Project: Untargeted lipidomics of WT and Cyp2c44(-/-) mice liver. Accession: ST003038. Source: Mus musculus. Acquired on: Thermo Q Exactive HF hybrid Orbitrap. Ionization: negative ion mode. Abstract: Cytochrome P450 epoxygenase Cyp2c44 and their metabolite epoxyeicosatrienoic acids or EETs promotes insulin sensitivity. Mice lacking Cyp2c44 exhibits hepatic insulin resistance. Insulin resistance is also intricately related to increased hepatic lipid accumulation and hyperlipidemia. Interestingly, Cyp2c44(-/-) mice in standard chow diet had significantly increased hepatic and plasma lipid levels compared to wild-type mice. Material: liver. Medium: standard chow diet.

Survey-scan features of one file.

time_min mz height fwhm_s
1.38 308.9836 2.3e5 8
1.45 263.1137 6.3e5 10
1.45 263.0773 2.1e5 6
1.45 217.0720 2.1e5 6
1.47 231.0876 8.4e5 13
1.47 337.0705 7.1e5 9
1.47 247.0825 6.8e5 11
1.47 331.1045 6.7e5 9
1.47 259.0824 5.2e5 12
1.47 319.1048 5.1e5 10
1.47 321.1206 4.1e5 8
1.47 287.0778 4.0e5 7
1.47 275.0774 3.9e5 8
1.47 361.1159 3.5e5 7
1.47 415.1250 3.1e5 8
1.47 267.0876 3.1e5 9
1.47 245.0668 2.4e5 6
1.49 287.1505 1.3e6 11
1.49 375.1309 1.2e6 11
1.49 303.1457 1.2e6 10
1.49 255.0877 1.2e6 11
1.49 253.1084 1.1e6 11
1.49 401.1461 1.1e6 10
1.49 305.1250 1.1e6 11
1.49 345.1200 1.0e6 11
1.49 285.0985 1.0e6 11
1.49 243.0875 9.7e5 11
1.49 357.1202 9.5e5 10
1.49 305.1613 9.4e5 11
1.49 349.1874 8.9e5 12
1.49 301.0937 8.5e5 11
1.49 275.1502 8.3e5 11
1.49 387.1304 8.1e5 11
1.49 271.0826 7.6e5 10
1.49 515.2137 7.4e5 15
1.49 327.1096 7.4e5 9
1.49 371.0969 7.0e5 12
1.49 419.1580 7.0e5 10
1.49 233.1033 6.8e5 10
1.49 443.1560 6.5e5 14
1.49 213.0773 6.4e5 12
1.49 289.0935 6.3e5 12
1.49 291.0646 6.2e5 9
1.49 291.1091 5.6e5 8
1.49 291.1455 5.6e5 11
1.49 417.1423 5.5e5 11
1.49 385.1133 5.4e5 12
1.49 247.1189 5.2e5 10
1.49 237.0770 5.0e5 8
1.49 321.1562 4.9e5 11
1.49 473.1664 4.7e5 12
1.49 451.2197 4.7e5 15
1.49 421.1723 4.6e5 8
1.49 373.1149 4.5e5 10
1.49 313.0942 4.5e5 10
1.49 369.1195 4.3e5 10
1.49 407.1570 4.2e5 5
1.49 379.1624 4.2e5 8
1.49 283.0836 4.2e5 8
1.49 399.1298 4.1e5 12
1.49 461.1677 4.0e5 11
1.49 261.1345 4.0e5 10
1.49 229.0719 3.9e5 14
1.49 209.0822 3.4e5 6
1.49 465.1973 3.4e5 7
1.49 441.1395 3.3e5 11
1.49 321.1926 3.2e5 12
1.49 403.1262 3.2e5 7
1.51 449.2402 1.3e6 13
1.51 459.1880 1.3e6 12
1.51 405.2139 1.2e6 13
1.51 371.1355 1.2e6 10
1.51 385.1877 1.2e6 12
1.51 407.1939 1.2e6 12
1.51 349.1517 1.2e6 11
1.51 333.1203 1.2e6 12
1.51 297.1351 1.2e6 12
1.51 433.1728 1.2e6 17
1.51 355.1411 1.1e6 11
1.51 445.1723 1.1e6 12
1.51 421.2095 1.1e6 11
1.51 531.2452 1.1e6 17
1.51 517.2297 1.1e6 13
1.51 505.2307 1.1e6 15
1.51 491.2146 1.1e6 16
1.51 243.1239 1.0e6 11
1.51 503.2146 1.0e6 12
1.51 217.1083 1.0e6 12
1.51 297.0989 1.0e6 9
1.51 445.2450 1.0e6 20
1.51 431.1568 1.0e6 11
1.51 487.1823 9.9e5 14
1.51 269.1033 9.8e5 12
1.51 341.1251 9.7e5 11
1.51 339.1458 9.5e5 12
1.51 489.1988 9.3e5 14
1.51 485.2027 9.1e5 11
1.51 231.1240 8.9e5 10
1.51 393.1786 8.7e5 10
1.51 471.1869 8.6e5 12
1.51 427.1983 8.3e5 23
1.51 225.0771 8.3e5 9
1.51 365.1824 8.0e5 10
1.51 477.1987 8.0e5 12
1.51 389.2191 8.0e5 17
1.51 463.2561 7.9e5 17
1.51 325.1302 7.8e5 12
1.51 333.1927 7.7e5 10
1.51 371.1887 7.5e5 5
1.51 241.0723 7.5e5 9
1.51 501.1982 7.5e5 14
1.51 317.1974 7.5e5 9
1.51 437.2397 7.4e5 12
1.51 293.0802 7.1e5 11
1.51 313.1666 7.0e5 18
1.51 427.1611 6.9e5 12
1.51 429.1399 6.9e5 12
1.51 301.1665 6.8e5 19
1.51 559.2392 6.7e5 13
1.51 457.1717 6.7e5 14
1.51 212.9797 6.7e5 234
1.51 475.1828 6.6e5 14
1.51 267.1240 6.6e5 12
1.51 441.1769 6.5e5 14
1.51 343.1042 6.4e5 9
1.51 311.1150 6.3e5 12
1.51 295.1196 6.1e5 11
1.51 545.2243 6.0e5 15
1.51 307.0961 6.0e5 11
1.51 413.1459 5.9e5 12
1.51 259.1552 5.9e5 12
1.51 319.1767 5.9e5 11
1.51 371.2082 5.7e5 22
1.51 391.2348 5.5e5 14
1.51 479.2147 5.3e5 18
1.51 379.1984 5.1e5 11
1.51 407.2296 5.0e5 15
1.51 523.2762 5.0e5 17
1.51 277.1297 5.0e5 12
1.51 591.2656 4.9e5 18
1.51 471.2412 4.9e5 9
1.51 351.0861 4.8e5 11
1.51 447.2610 4.8e5 23
1.51 543.2085 4.7e5 11
1.51 527.2123 4.7e5 12
1.51 383.1351 4.7e5 12
1.51 513.1970 4.6e5 13
1.51 571.2382 4.6e5 15
1.51 397.1507 4.6e5 14
1.51 531.2095 4.5e5 17
1.51 519.2095 4.3e5 14
1.51 463.1836 4.1e5 10
1.51 521.2957 4.1e5 18
1.51 425.1825 4.1e5 16
1.51 557.2227 4.0e5 17
1.51 367.1398 3.9e5 12
1.51 274.1381 3.9e5 13
1.51 309.1354 3.7e5 16
1.51 203.0928 3.7e5 11
1.51 423.1872 3.7e5 6
1.51 449.1678 3.6e5 6
1.51 529.1933 3.6e5 12
1.51 483.1850 3.6e5 16
1.51 577.2501 3.5e5 17
1.51 495.2811 3.5e5 12
1.51 497.2018 3.4e5 16
1.51 349.1055 3.3e5 12
1.51 205.1082 3.3e5 4
1.51 455.1553 3.3e5 14
1.51 539.2707 3.3e5 13
1.51 587.2339 3.3e5 14
1.51 303.1820 3.3e5 15
1.51 471.1500 3.3e5 11
1.51 503.1783 3.2e5 14
1.51 659.2925 3.0e5 12
1.51 561.2185 2.9e5 11
1.51 305.0803 2.8e5 6
1.53 413.1825 1.1e6 16
1.53 519.2457 1.1e6 18
1.53 341.1614 9.1e5 16
1.53 465.2350 8.8e5 15
1.53 369.1564 8.6e5 14
1.53 499.2185 7.9e5 11
1.53 561.2549 7.8e5 15
1.53 529.2286 7.8e5 15
1.53 261.0981 7.6e5 10
1.53 573.2548 7.6e5 11
1.53 321.0752 7.6e5 8
1.53 589.2864 7.4e5 17
1.53 257.1397 7.2e5 13
1.53 507.2813 6.8e5 17
1.53 577.2870 6.7e5 23
1.53 547.2929 6.4e5 7
1.53 533.2250 6.3e5 15
1.53 335.1720 5.8e5 10
1.53 551.2717 5.6e5 19
1.53 421.2453 5.1e5 17
1.53 437.2033 5.1e5 15
1.53 434.2125 5.1e5 13
1.53 245.1395 5.1e5 10
1.53 619.2972 5.0e5 16
1.53 379.1169 4.6e5 13
1.53 541.2278 4.0e5 15
1.53 333.0754 3.9e5 9
1.53 507.2086 3.9e5 12
1.53 601.2500 3.7e5 13
1.53 469.1702 3.7e5 17
1.53 375.2393 3.7e5 10
1.53 517.1939 3.5e5 17
1.53 521.2239 3.4e5 22
1.53 353.1244 3.3e5 11
1.53 523.2371 3.1e5 26
1.53 379.2347 2.9e5 10
1.53 353.1380 2.8e5 9
1.55 457.2086 1.2e6 15
1.55 501.2346 1.2e6 16
1.55 281.1023 1.2e6 8
1.55 529.2647 1.1e6 9
1.55 517.2655 1.1e6 19
1.55 485.2394 1.0e6 10
1.55 545.2591 9.4e5 15
1.55 547.2406 8.6e5 13
1.55 531.2803 8.3e5 15
1.55 573.2906 7.5e5 13
1.55 571.2753 7.5e5 9
1.55 455.1923 7.3e5 18
1.55 479.2508 7.2e5 19
1.55 351.1217 6.7e5 12
1.55 563.2707 6.2e5 17
1.55 391.2135 5.8e5 7
1.55 533.2954 5.8e5 9
1.55 605.2816 5.7e5 18
1.55 603.2657 5.6e5 17
1.55 599.2697 4.9e5 10
1.55 545.2965 4.6e5 26
1.55 555.2429 4.3e5 15
1.55 589.2501 4.2e5 16
1.55 565.2861 4.1e5 20
1.55 659.3292 4.1e5 10
1.55 513.2705 3.8e5 25
1.55 485.1658 3.7e5 16
1.55 643.2979 3.5e5 12
1.55 459.1511 3.5e5 11
1.55 557.2958 3.5e5 31
1.55 235.0977 3.2e5 8
1.55 337.1064 3.1e5 14
1.55 323.0907 3.1e5 10
1.55 367.1167 3.0e5 8
1.55 511.2180 3.0e5 13
1.55 579.2654 2.7e5 18
1.55 689.3400 2.6e5 18
1.55 381.1575 2.5e5 23
1.56 503.2506 1.3e6 18
1.56 299.1508 1.2e6 13
1.56 533.2615 1.2e6 23
1.56 419.2297 1.2e6 26
1.56 491.2507 1.2e6 16
1.56 473.2396 1.2e6 18
1.56 493.2299 1.2e6 13
1.56 357.1927 9.6e5 17
1.56 515.2496 9.6e5 15
1.56 487.2550 8.9e5 19
1.56 549.2562 8.5e5 18
1.56 559.2754 8.3e5 16
1.56 561.2917 8.0e5 19
1.56 543.2442 7.8e5 12
1.56 255.1241 7.7e5 13
1.56 603.3021 7.6e5 10
1.56 519.2814 7.5e5 24
1.56 377.2189 7.5e5 11
1.56 575.2708 7.4e5 17
1.56 397.1875 7.2e5 19
1.56 507.2456 7.0e5 18
1.56 557.2590 7.0e5 11
1.56 543.2809 6.8e5 8
1.56 469.2068 6.5e5 16
1.56 393.2142 6.5e5 11
1.56 383.1720 6.5e5 17
1.56 587.2699 6.5e5 15
1.56 423.2246 6.5e5 10
1.56 591.3028 6.4e5 23
1.56 547.2754 6.4e5 23
1.56 587.3064 6.3e5 9
1.56 575.3074 6.3e5 19
1.56 535.2407 6.2e5 16
1.56 527.2485 6.2e5 16
1.56 615.3013 6.1e5 9
1.56 513.2327 6.0e5 18
1.56 601.2851 6.0e5 10
1.56 289.1662 5.8e5 12
1.56 355.1772 5.8e5 20
1.56 499.2552 5.5e5 23
1.56 509.2603 5.5e5 23
1.56 441.2137 5.4e5 22
1.56 501.2705 5.4e5 28
1.56 225.1135 5.3e5 19
1.56 585.2908 5.2e5 7
1.56 541.2651 5.2e5 7
1.56 353.1617 5.2e5 16
1.56 365.1014 5.1e5 15
1.56 503.2859 5.1e5 20
1.56 453.2136 4.8e5 19
1.56 585.2539 4.8e5 11
1.56 617.3179 4.8e5 17
1.56 645.3133 4.8e5 13
1.56 661.3441 4.7e5 8
1.56 495.2452 4.7e5 17
1.56 647.3286 4.7e5 16
1.56 269.1398 4.7e5 32
1.56 631.2975 4.7e5 17
1.56 481.2290 4.6e5 18
1.56 411.1661 4.5e5 15
1.56 633.3131 4.5e5 20
1.56 629.2817 4.4e5 13
1.56 451.2559 4.4e5 13
1.56 589.3231 4.3e5 16
1.56 393.1326 4.1e5 17
1.56 499.1813 4.1e5 16
1.56 607.3339 4.1e5 23
1.56 325.1666 4.0e5 27
1.56 615.2654 4.0e5 12
1.56 675.3239 4.0e5 12
1.56 635.3288 3.9e5 24
1.56 661.3084 3.8e5 16
1.56 599.3066 3.8e5 8
1.56 631.3330 3.8e5 11
1.56 629.3175 3.7e5 8
1.56 365.1374 3.7e5 24
1.56 613.2842 3.7e5 14
1.56 619.3334 3.6e5 28
1.56 565.2493 3.6e5 17
1.56 575.2344 3.6e5 11
1.56 563.2344 3.5e5 15
1.56 633.3489 3.4e5 14
1.56 565.3232 3.4e5 16
1.56 569.2590 3.4e5 12
1.56 647.2924 3.2e5 18
1.56 395.1715 3.1e5 17
1.56 677.3392 3.1e5 15
1.56 537.2920 3.0e5 22
1.56 279.1243 2.9e5 10
1.56 633.2777 2.9e5 12
1.56 362.1910 2.7e5 9
1.58 475.2554 9.9e5 20
1.58 493.2662 8.4e5 25
1.58 415.2346 8.2e5 22
1.58 455.2292 6.1e5 18
1.58 537.2557 5.8e5 20
1.58 605.3182 5.6e5 18
1.58 617.2814 5.5e5 13
1.58 473.2759 4.6e5 28
1.58 607.2978 4.6e5 22
1.58 509.2230 4.3e5 16
1.58 601.3233 4.3e5 8
1.58 483.2237 4.3e5 19
1.58 593.2820 4.2e5 22
1.58 407.1483 4.2e5 18
1.58 229.1447 4.0e5 11
1.58 395.1481 3.8e5 16
1.58 649.3447 3.8e5 17
1.58 577.3233 3.7e5 15
1.58 567.3018 3.5e5 21
1.58 335.0910 3.4e5 11
1.58 663.3237 3.3e5 19
1.58 673.3083 3.3e5 10
1.58 397.1645 3.0e5 11
1.58 271.1555 2.9e5 21
1.58 645.3497 2.9e5 7
1.58 559.3124 2.9e5 33
1.58 425.1598 2.9e5 9
1.58 635.2922 2.8e5 18
1.58 663.3605 2.8e5 14
1.58 691.3554 2.6e5 17
1.58 621.2765 2.6e5 11
1.60 521.2613 1.0e6 25
1.60 491.2866 6.1e5 18
1.60 345.1925 4.8e5 16
1.60 595.2975 3.8e5 19
1.60 621.3134 3.5e5 19
1.60 281.1400 3.3e5 23
1.62 477.2712 7.4e5 30
1.62 393.2293 6.5e5 6
1.62 409.1642 5.7e5 15
1.62 435.2606 4.7e5 15
1.64 223.0979 1.2e6 17
1.64 423.1801 3.4e5 22
1.64 367.1770 2.7e5 17
1.66 359.2083 6.5e5 17
1.66 551.3078 4.4e5 26
1.66 347.2081 4.3e5 18
1.66 432.2330 3.9e5 19
1.66 215.1291 3.8e5 9
1.66 243.1603 3.3e5 7
1.66 623.3287 2.8e5 16
1.66 609.3493 2.0e5 20
1.66 653.3408 2.0e5 7
1.68 399.2033 9.3e5 23
1.68 535.2769 8.4e5 18
1.68 443.2295 8.2e5 26
1.68 563.3075 8.0e5 19
